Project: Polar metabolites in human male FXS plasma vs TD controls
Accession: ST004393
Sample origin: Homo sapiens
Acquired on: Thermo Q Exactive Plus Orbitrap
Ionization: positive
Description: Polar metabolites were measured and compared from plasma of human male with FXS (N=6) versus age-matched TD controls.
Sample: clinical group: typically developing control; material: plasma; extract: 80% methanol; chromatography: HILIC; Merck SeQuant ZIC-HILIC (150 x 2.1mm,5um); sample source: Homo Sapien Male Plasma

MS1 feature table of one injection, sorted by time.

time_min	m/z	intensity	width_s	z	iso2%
14.08	140.082	4.1e4	26	-	-
14.08	165.113	3.8e4	9	-	-
14.10	959.492	1.1e5	14	-	-
14.10	374.903	3.7e4	16	-	-
14.12	141.121	4.5e4	10	-	-
14.12	100.051	4.4e4	23	-	-
14.15	119.085	7.9e4	13	-	-
14.15	966.328	6.0e4	26	-	-
14.15	75.056	5.0e4	62	-	-
14.15	128.090	4.4e4	14	-	-
14.17	909.048	8.5e4	33	-	-
14.17	166.064	4.5e4	16	-	-
14.17	188.139	4.3e4	35	-	-
14.17	144.102	4.3e4	20	-	-
14.20	908.886	9.8e4	19	-	-
14.20	160.181	5.5e4	72	-	-
14.20	150.112	4.7e4	17	-	-
14.20	274.092	4.7e4	36	-	-
14.20	239.160	4.5e4	32	-	-
14.20	123.060	4.0e4	14	-	-
14.22	959.269	8.5e4	13	-	-
14.22	118.090	6.2e4	20	-	-
14.24	180.087	5.1e4	71	-	-
14.24	167.118	4.5e4	9	-	-
14.29	310.114	5.4e4	16	-	-
14.29	105.074	4.0e4	14	-	-
14.32	966.495	1.2e5	35	-	-
14.32	123.092	4.7e4	33	-	-
14.32	120.091	3.7e4	20	-	-
14.34	133.079	5.6e4	25	-	-
14.34	72.045	4.8e4	83	-	-
14.34	96.064	4.0e4	10	-	-
14.44	959.494	1.1e5	9	-	-
14.44	908.784	7.5e4	19	-	-
14.44	230.140	5.2e4	23	-	-
14.44	148.116	4.2e4	26	-	-
14.46	863.594	6.3e4	17	-	-
14.46	187.144	4.8e4	20	-	-
14.49	119.086	9.3e4	16	-	-
14.49	142.105	5.6e4	33	-	-
14.49	165.102	4.7e4	16	-	-
14.49	168.138	4.4e4	13	-	-
14.51	126.103	3.0e5	110	-	-
14.51	908.994	1.4e5	20	-	-
14.51	657.234	8.6e4	36	-	-
14.51	915.679	6.4e4	9	-	-
14.53	173.128	5.4e4	19	-	-
14.53	100.051	4.4e4	12	-	-
14.53	169.133	3.7e4	12	-	-
14.56	89.073	6.0e4	98	-	-
14.56	239.160	5.9e4	35	-	-
14.56	131.082	5.1e4	30	-	-
14.58	959.434	1.2e5	16	-	-
14.58	324.216	4.3e4	12	-	-
14.61	136.097	4.6e4	10	-	-
14.63	182.023	5.2e4	12	-	-
14.63	97.040	4.3e4	19	-	-
14.63	143.118	3.8e4	13	-	-
14.66	156.138	4.5e4	13	-	-
14.68	118.082	7.3e4	213	-	-
14.68	222.116	6.9e4	78	-	-
14.68	316.189	5.0e4	39	-	-
14.68	123.051	4.6e4	16	-	-
14.70	162.112	9.1e4	19	-	-
14.70	105.106	7.6e4	41	-	-
14.70	915.574	7.2e4	12	-	-
14.73	204.087	6.2e4	22	-	-
14.75	915.522	6.5e4	7	-	-
14.75	250.176	4.9e4	22	-	-
14.75	166.064	4.9e4	19	-	-
14.78	966.660	8.8e4	12	-	-
14.78	168.113	5.8e4	13	-	-
14.82	959.492	1.0e5	35	-	-
14.82	915.734	7.5e4	25	-	-
14.82	310.114	4.6e4	32	-	-
14.82	187.144	4.1e4	22	-	-
14.85	915.837	7.0e4	13	-	-
14.85	107.061	5.3e4	10	-	-
14.85	173.128	4.9e4	26	-	-
14.85	237.163	4.6e4	6	-	-
14.85	230.139	3.9e4	12	-	-
14.87	869.844	1.1e5	16	-	-
14.87	101.060	4.8e4	17	-	-
14.87	140.082	4.1e4	12	-	-
14.87	100.051	3.9e4	9	-	-
14.90	119.086	9.7e4	23	-	-
14.90	118.091	5.7e4	7	-	-
14.94	118.089	1.4e5	13	-	-
14.94	908.836	1.1e5	7	-	-
14.94	959.163	7.9e4	14	-	-
14.94	374.903	4.4e4	9	-	-
14.97	966.720	9.0e4	12	-	-
14.97	79.042	6.0e4	42	-	-
14.99	959.550	8.8e4	13	-	-
15.02	88.078	6.0e4	30	-	-
15.02	161.165	5.8e4	114	-	-
15.02	208.144	5.2e4	35	-	-
15.02	168.065	4.3e4	10	-	-
15.04	120.066	4.5e4	14	-	-
15.04	239.149	4.3e4	46	-	-
